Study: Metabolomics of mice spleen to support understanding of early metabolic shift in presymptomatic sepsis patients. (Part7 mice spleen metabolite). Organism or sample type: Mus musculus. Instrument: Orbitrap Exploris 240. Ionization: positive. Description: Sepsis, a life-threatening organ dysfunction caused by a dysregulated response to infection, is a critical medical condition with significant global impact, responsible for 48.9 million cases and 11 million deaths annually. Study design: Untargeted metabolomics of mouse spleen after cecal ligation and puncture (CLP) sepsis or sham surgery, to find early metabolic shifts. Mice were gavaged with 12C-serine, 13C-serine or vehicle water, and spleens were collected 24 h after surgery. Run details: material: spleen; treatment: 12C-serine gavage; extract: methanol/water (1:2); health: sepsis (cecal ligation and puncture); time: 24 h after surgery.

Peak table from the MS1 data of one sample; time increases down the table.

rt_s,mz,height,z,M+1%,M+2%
404,527.314,4.4e5,2,53,-
404,259.105,3.9e5,-,-,-
404,229.154,3.2e5,-,-,-
404,617.580,3.0e5,-,-,-
404,429.271,2.7e5,-,-,-
404,378.202,2.1e6,1,21,-
404,318.181,1.6e6,-,-,-
404,407.265,1.3e6,1,25,-
404,649.380,1.0e6,2,64,-
404,400.184,9.0e5,-,-,-
404,357.214,8.8e5,2,35,-
404,453.282,7.4e5,-,-,-
404,186.149,5.6e5,-,-,-
404,713.422,4.8e5,1,42,-
404,240.180,4.2e5,-,-,-
404,306.191,4.1e5,-,-,-
404,578.338,3.4e5,-,-,-
404,473.279,3.3e5,-,-,-
405,243.170,2.4e6,1,13,-
405,490.246,1.9e6,2,46,-
405,340.259,5.3e5,-,-,-
405,283.126,5.0e5,-,-,-
405,164.074,5.0e5,-,-,-
405,206.154,4.6e5,-,-,-
405,454.727,4.1e5,-,-,-
405,302.149,4.0e5,-,-,-
405,435.272,3.2e5,-,-,-
405,336.192,2.8e5,-,-,-
405,123.117,2.8e5,-,-,-
406,251.139,2.6e6,1,15,-
406,490.290,1.5e6,2,62,-
406,273.121,9.6e5,-,-,-
406,180.102,7.1e5,-,-,-
406,132.102,5.8e5,-,-,-
406,310.150,3.4e5,-,-,-
406,416.229,2.9e5,-,-,-
406,322.176,2.6e5,-,-,-
407,485.308,2.6e6,2,47,-
407,528.790,1.5e6,2,59,-
407,331.650,8.2e5,2,33,-
407,301.152,7.0e5,-,-,-
407,193.143,6.8e5,-,-,-
407,206.084,5.7e5,-,-,-
407,309.145,5.3e5,-,-,-
407,291.134,5.0e5,-,-,-
407,315.105,4.8e5,-,-,-
407,174.058,4.5e5,-,-,-
407,158.081,4.4e5,-,-,-
407,362.208,4.2e5,-,-,-
407,662.294,3.8e5,-,-,-
407,319.106,3.8e5,-,-,-
407,425.276,3.5e5,1,17,-
407,233.102,3.4e5,-,-,-
407,117.091,3.1e5,-,-,-
407,187.096,2.8e5,-,-,-
407,605.406,1.7e6,2,69,-
407,564.359,1.7e6,1,26,-
407,413.276,8.2e5,-,-,-
407,444.277,5.4e5,-,-,-
407,403.940,4.5e5,3,69,-
407,525.764,3.5e5,2,53,-
407,574.350,3.1e5,3,106,-
407,566.712,2.9e5,-,-,-
408,572.814,1.6e6,2,68,-
408,527.753,1.2e6,2,63,-
408,355.138,1.1e6,-,-,-
408,333.156,9.5e5,-,-,-
408,401.276,9.2e5,-,-,-
408,347.171,7.1e5,-,-,-
408,435.257,5.7e5,-,-,-
408,796.990,5.3e5,2,87,-
408,215.125,3.9e5,-,-,-
408,707.421,3.8e5,2,97,-
408,385.245,2.9e5,-,-,-
409,299.138,1.1e6,-,-,-
409,483.964,9.4e5,3,94,-
409,725.443,4.2e5,2,67,-
409,260.186,3.8e5,-,-,-
409,387.297,3.7e5,-,-,-
409,423.258,3.6e5,-,-,-
409,330.239,2.1e6,1,17,-
409,318.181,2.0e6,1,19,-
409,295.129,6.5e5,-,-,-
409,496.314,6.1e5,-,-,-
409,352.221,5.1e5,-,-,-
409,660.351,3.7e5,-,-,-
409,679.875,3.7e5,2,86,-
410,573.283,1.3e6,2,65,-
410,433.245,8.3e5,1,24,-
410,415.303,7.5e5,-,-,-
410,372.189,5.3e5,-,-,-
410,660.601,4.1e5,-,-,-
410,455.226,3.9e5,-,-,-
410,683.910,3.8e5,2,83,-
410,271.108,3.4e5,-,-,-
411,249.127,2.5e6,1,9,-
411,210.110,1.8e6,-,-,-
411,608.385,1.2e6,1,28,-
411,316.223,8.4e5,-,-,-
411,188.128,7.4e5,-,-,-
411,350.207,6.9e5,-,-,-
411,605.321,4.2e5,-,-,-
411,338.205,4.0e5,-,-,-
411,332.218,3.8e5,-,-,-
411,639.328,3.6e5,-,-,-
411,905.510,3.5e5,2,87,-
411,612.106,3.4e5,-,-,-
411,153.091,3.0e5,-,-,-
411,125.096,2.9e5,-,-,-
411,185.128,2.6e5,-,-,-
411,557.334,2.5e6,-,-,-
411,290.150,1.2e6,-,-,-
411,605.120,4.7e5,-,-,-
411,120.081,4.5e5,-,-,-
411,95.086,4.5e5,-,-,-
411,317.126,4.4e5,-,-,-
411,379.095,4.0e5,-,-,-
411,761.644,3.8e5,2,73,-
411,312.132,3.5e5,-,-,-
411,351.731,3.4e5,-,-,-
411,232.154,3.0e5,-,-,-
411,141.091,3.0e5,-,-,-
411,152.107,2.9e5,-,-,-
411,702.456,2.7e5,-,-,-
411,604.920,2.6e5,-,-,-
412,709.623,8.9e5,2,43,-
412,500.356,6.9e5,-,-,-
412,709.372,6.5e5,2,110,-
412,675.327,6.4e5,2,74,-
412,302.207,5.5e5,-,-,-
412,744.027,5.2e5,-,-,-
412,359.229,4.5e5,-,-,-
412,692.612,3.2e5,2,102,-
412,172.133,2.1e6,1,10,-
412,342.239,1.4e6,1,21,-
412,155.107,1.0e6,1,11,-
412,226.141,9.9e5,1,13,-
412,444.318,8.3e5,-,-,-
412,194.115,6.3e5,-,-,-
412,623.318,5.6e5,3,101,-
412,744.228,5.3e5,-,-,-
412,173.117,4.5e5,-,-,-
412,692.863,4.5e5,-,-,-
412,109.101,3.7e5,-,-,-
412,498.251,3.5e5,-,-,-
412,744.428,3.0e5,-,-,-
413,652.412,7.0e5,-,-,-
413,326.709,4.1e5,-,-,-
414,316.166,2.0e6,1,17,-
414,352.166,9.8e5,-,-,-
414,488.637,8.8e5,3,84,-
414,773.907,8.5e5,2,55,-
414,773.657,5.5e5,2,126,-
414,364.224,4.5e5,-,-,-
414,267.132,2.1e6,1,11,-
414,200.128,1.5e6,-,-,-
414,547.266,1.3e6,1,32,-
414,274.137,6.7e5,2,36,-
414,332.213,5.6e5,-,-,-
414,411.200,4.0e5,-,-,-
414,663.419,3.7e5,-,-,-
414,140.107,3.6e5,-,-,-
414,740.454,3.4e5,2,78,-
414,241.068,3.1e5,-,-,-
415,331.163,1.2e6,-,-,-
415,564.282,6.6e5,-,-,-
415,696.438,6.6e5,-,-,-
415,173.081,4.7e5,-,-,-
415,228.232,4.5e5,-,-,-
415,357.236,4.3e5,-,-,-
415,548.327,3.9e5,3,92,-
416,283.142,1.7e6,1,15,-
416,72.081,1.1e6,-,-,-
416,589.290,1.0e6,-,-,-
416,608.681,9.9e5,3,98,-
416,213.160,9.3e5,-,-,-
416,348.723,4.4e5,-,-,-
416,185.165,4.0e5,-,-,-
416,72.082,3.8e5,-,-,-
416,373.245,3.7e5,-,-,-
416,413.098,3.7e5,-,-,-
416,842.829,8.8e5,-,-,-
416,842.428,7.7e5,-,-,-
416,842.629,7.4e5,-,-,-
416,865.635,6.1e5,-,-,-
416,679.345,5.9e5,-,-,-
416,701.327,4.5e5,-,-,-
416,865.835,4.4e5,-,-,-
416,348.195,3.8e5,-,-,-
416,865.434,3.7e5,-,-,-
417,766.925,2.0e6,-,-,-
417,613.741,1.8e6,-,-,-
417,767.175,1.5e6,-,-,-
417,613.942,1.3e6,-,-,-
417,750.862,1.2e6,2,83,-
417,276.180,1.2e6,-,-,-
417,613.541,1.1e6,-,-,-
417,365.147,1.0e6,-,-,-
417,766.674,9.4e5,1,45,-
417,767.426,8.9e5,-,-,-
417,614.142,8.4e5,-,-,-
417,379.249,6.3e5,2,42,-
417,500.910,5.6e5,3,96,-
417,614.343,4.7e5,-,-,-
417,498.804,4.5e5,2,55,-
417,511.619,3.8e5,3,88,-
417,788.447,2.6e5,-,-,-
418,607.923,2.4e6,-,-,-
418,784.905,1.8e6,2,57,-
418,608.124,1.7e6,-,-,-
418,607.722,1.4e6,-,-,-
418,784.654,1.3e6,2,145,-
418,608.324,1.0e6,-,-,-
418,765.147,8.2e5,-,-,-
418,478.266,7.3e5,2,47,-
418,765.398,6.6e5,-,-,-
418,608.525,5.5e5,-,-,-
418,294.179,4.9e5,-,-,-
418,773.131,4.5e5,2,47,-
418,772.880,4.3e5,2,110,-
418,227.175,4.3e5,-,-,-
418,764.898,4.1e5,-,-,-
418,370.736,3.4e5,-,-,-
418,628.325,2.8e5,-,-,-
418,272.197,2.7e5,-,-,-
418,301.152,2.3e6,1,14,-
418,713.127,1.7e6,2,58,-
418,529.921,1.2e6,3,86,-
418,180.102,8.3e5,-,-,-
418,570.903,4.7e5,-,-,-
418,367.732,3.9e5,-,-,-
418,453.344,3.6e5,-,-,-
418,330.239,3.3e5,-,-,-
418,391.177,3.2e5,-,-,-
418,115.075,3.0e5,-,-,-
418,950.501,2.6e5,-,-,-
419,247.111,1.9e6,-,-,-
419,415.292,1.4e6,-,-,-
419,712.876,1.2e6,2,107,-
419,682.336,1.0e6,2,70,-
419,219.063,9.4e5,-,-,-
419,401.262,9.3e5,2,37,-
419,570.703,6.1e5,-,-,-
419,437.274,6.1e5,-,-,-
419,570.502,3.3e5,-,-,-
420,777.411,1.3e6,2,64,-
420,763.422,1.1e6,2,53,-
420,763.171,9.0e5,2,97,-
420,777.160,8.8e5,2,136,-
420,611.139,7.6e5,-,-,-
420,610.938,6.4e5,-,-,-
420,622.130,6.0e5,-,-,-
420,311.142,5.5e5,-,-,-
420,622.330,4.4e5,-,-,-
420,436.210,4.2e5,-,-,-
420,611.339,4.2e5,-,-,-
420,610.738,4.1e5,-,-,-
420,500.345,3.5e5,-,-,-
420,381.211,3.5e5,-,-,-
420,621.930,3.2e5,-,-,-
420,213.160,2.1e6,-,-,-
420,320.207,1.4e6,-,-,-
420,802.664,5.2e5,-,-,-
420,802.916,4.2e5,-,-,-
420,324.190,3.9e5,-,-,-
420,382.211,3.3e5,-,-,-
421,113.060,2.1e6,-,-,-
421,583.650,1.7e6,3,94,-
421,318.181,1.3e6,-,-,-
421,423.275,1.0e6,2,40,-
421,219.123,1.0e6,-,-,-
421,352.166,8.3e5,-,-,-
421,874.971,7.1e5,2,90,-
421,530.830,4.7e5,2,61,-
421,801.386,4.6e5,2,99,-
421,340.163,4.2e5,-,-,-
421,241.105,3.8e5,-,-,-
421,783.469,3.7e5,3,145,-
421,81.874,3.4e5,-,-,-
421,514.371,2.6e5,-,-,-
422,462.568,1.4e6,3,79,-
422,691.614,6.1e5,2,88,-
422,691.864,6.0e5,2,67,-
422,227.212,4.8e5,-,-,-
422,747.620,4.0e5,-,-,-
422,727.756,3.8e5,3,103,-
422,733.213,3.7e5,-,-,-
422,346.234,3.6e5,-,-,-
422,491.579,2.4e6,3,89,-
422,824.187,1.6e6,-,-,-
422,823.936,1.5e6,2,65,-
422,747.856,1.1e6,2,79,-
422,445.288,1.0e6,2,37,-
422,823.685,9.1e5,1,51,-
422,529.330,8.1e5,2,52,-
422,659.351,6.7e5,-,-,-
422,659.551,5.8e5,-,-,-
422,763.823,5.8e5,2,78,-
422,299.140,5.6e5,-,-,-
422,747.420,5.6e5,-,-,-
422,378.239,4.4e5,-,-,-
422,819.978,4.4e5,2,68,-
422,316.223,4.2e5,-,-,-
422,659.151,4.0e5,-,-,-
422,747.220,3.5e5,-,-,-
422,659.752,3.2e5,-,-,-
422,212.176,3.1e5,-,-,-
422,733.012,3.0e5,-,-,-
422,768.086,2.8e5,-,-,-
422,338.205,2.7e5,-,-,-
422,774.815,2.7e5,2,72,-
423,276.126,7.0e5,-,-,-
423,111.117,6.7e5,-,-,-
423,479.229,5.4e5,1,29,-
423,69.070,4.7e5,-,-,-
424,342.238,8.2e5,-,-,-
424,203.121,5.6e5,-,-,-
424,364.233,5.1e5,-,-,-
424,730.880,3.9e5,-,-,-
424,803.861,3.5e5,-,-,-
424,730.693,3.1e5,-,-,-
424,730.784,2.8e5,-,-,-
424,788.158,2.0e6,2,144,-
424,630.929,1.1e6,-,-,-
424,467.301,9.6e5,2,48,-
424,631.129,9.2e5,-,-,-
424,631.330,5.8e5,-,-,-
424,630.728,5.7e5,-,-,-
424,453.344,4.4e5,-,-,-
424,720.646,4.0e5,-,-,-
425,588.321,1.4e6,3,88,-
425,325.222,2.7e5,-,-,-
426,769.243,2.3e6,1,19,22
426,846.066,2.2e6,1,7,17
426,845.966,2.1e6,-,-,-
426,769.061,1.9e6,-,-,-
426,769.334,1.9e6,1,42,19
426,769.152,1.9e6,1,11,19
426,846.167,1.8e6,-,-,-
426,845.866,1.5e6,2,81,-
426,769.516,1.3e6,-,-,-
426,769.425,1.2e6,1,74,37
426,845.766,1.1e6,2,124,-
426,768.970,1.0e6,-,-,-
426,770.517,1.0e6,-,-,-
426,705.140,9.3e5,1,26,-
426,489.315,9.1e5,2,51,-
426,484.313,8.6e5,1,25,-
426,705.057,8.1e5,-,-,-
426,770.608,7.1e5,-,-,-
426,939.850,7.0e5,-,-,-
426,769.608,6.6e5,-,-,-
426,706.475,6.0e5,2,42,-
426,86.096,5.9e5,-,-,-
426,506.295,5.8e5,-,-,-
426,846.467,5.1e5,-,-,-
426,706.308,4.7e5,-,-,-
426,939.739,4.5e5,3,101,-
426,358.270,4.3e5,-,-,-
426,774.144,4.3e5,-,-,-
426,848.265,4.2e5,-,-,-
426,768.879,3.8e5,-,-,-
426,939.627,3.7e5,3,216,-
426,705.390,3.6e5,-,-,-
426,773.963,3.6e5,-,-,-
426,846.569,3.5e5,-,-,-
426,771.060,3.4e5,-,-,-
426,443.743,3.0e5,-,-,-
426,705.556,2.8e5,-,-,-
426,819.147,2.7e5,-,-,-
426,705.224,8.5e5,1,54,-
426,88.022,8.0e5,-,-,-
426,845.666,6.4e5,1,36,-
426,847.368,6.4e5,1,33,-
426,600.280,6.1e5,1,39,-
426,706.391,5.9e5,-,-,-
426,578.298,5.6e5,1,38,-
426,806.167,5.4e5,-,-,-
426,847.469,5.3e5,1,44,-
426,770.700,5.3e5,-,-,-
426,847.267,4.5e5,-,-,-
426,770.881,4.3e5,-,-,-
426,847.568,4.1e5,2,89,-
426,940.182,4.1e5,-,-,-
426,263.149,3.9e5,-,-,-
426,770.791,3.8e5,-,-,-
426,769.699,3.6e5,-,-,-
426,704.974,3.1e5,3,196,-
426,773.871,3.0e5,-,-,-
426,297.158,3.0e5,-,-,-
426,775.418,2.7e5,-,-,-
426,848.164,2.7e5,-,-,-
426,772.515,2.7e5,-,-,-
427,228.232,1.3e6,1,14,-
427,511.328,8.6e5,2,51,-
427,167.107,3.6e5,-,-,-
427,245.138,3.3e5,-,-,-
427,285.131,2.7e5,-,-,-
428,241.204,2.3e6,2,32,-
428,366.236,1.2e6,1,19,-
